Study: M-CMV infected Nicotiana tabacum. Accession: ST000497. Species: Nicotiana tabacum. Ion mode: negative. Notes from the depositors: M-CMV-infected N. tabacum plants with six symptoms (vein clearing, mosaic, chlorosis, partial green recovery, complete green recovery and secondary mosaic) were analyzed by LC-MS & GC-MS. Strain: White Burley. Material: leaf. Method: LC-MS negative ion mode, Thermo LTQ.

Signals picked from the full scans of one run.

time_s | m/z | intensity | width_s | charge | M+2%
375 | 841.1 | 1.9e3 | 2 | - | -
375 | 953.5 | 1.7e3 | 9 | 1 | -
375 | 696.8 | 1.5e3 | 2 | - | -
375 | 627.7 | 1.2e3 | 7 | - | -
375 | 316.7 | 9.4e2 | 6 | - | -
375 | 671.6 | 8.8e2 | 3 | - | -
375 | 960.5 | 8.5e2 | 2 | - | -
375 | 356.8 | 5.8e3 | 8 | - | -
375 | 355.4 | 5.4e3 | 3 | - | -
375 | 903.0 | 1.4e3 | 4 | - | -
375 | 933.0 | 1.3e3 | 3 | - | -
375 | 882.4 | 1.1e3 | 4 | - | -
375 | 951.9 | 1.1e3 | 3 | - | -
375 | 947.0 | 7.1e2 | 5 | - | -
376 | 243.0 | 2.7e3 | 7 | - | -
376 | 175.1 | 1.7e3 | 10 | - | -
376 | 967.2 | 7.9e2 | 4 | - | -
376 | 855.4 | 7.4e2 | 4 | - | -
377 | 899.4 | 8.1e2 | 3 | - | -
377 | 264.8 | 1.5e3 | 4 | - | -
377 | 106.1 | 1.4e3 | 17 | - | -
377 | 874.4 | 7.1e2 | 3 | - | -
378 | 133.0 | 4.3e3 | 30 | - | -
378 | 278.6 | 1.4e3 | 4 | - | -
378 | 264.5 | 1.5e3 | 6 | - | -
378 | 286.7 | 1.1e3 | 8 | - | -
378 | 440.6 | 9.9e2 | 7 | - | -
378 | 378.8 | 8.6e2 | 5 | - | -
379 | 254.5 | 6.0e3 | 14 | - | -
379 | 128.1 | 1.6e3 | 32 | - | -
379 | 273.0 | 9.5e2 | 5 | - | -
379 | 484.7 | 8.8e2 | 6 | - | -
379 | 188.1 | 7.1e2 | 19 | - | -
380 | 228.9 | 3.1e3 | 10 | - | -
380 | 250.9 | 2.3e3 | 10 | 1 | -
380 | 88.1 | 2.1e3 | 7 | - | -
380 | 334.8 | 1.4e3 | 6 | - | -
380 | 200.1 | 9.1e2 | 24 | - | -
380 | 282.4 | 8.5e2 | 2 | - | -
380 | 220.3 | 7.6e2 | 6 | - | -
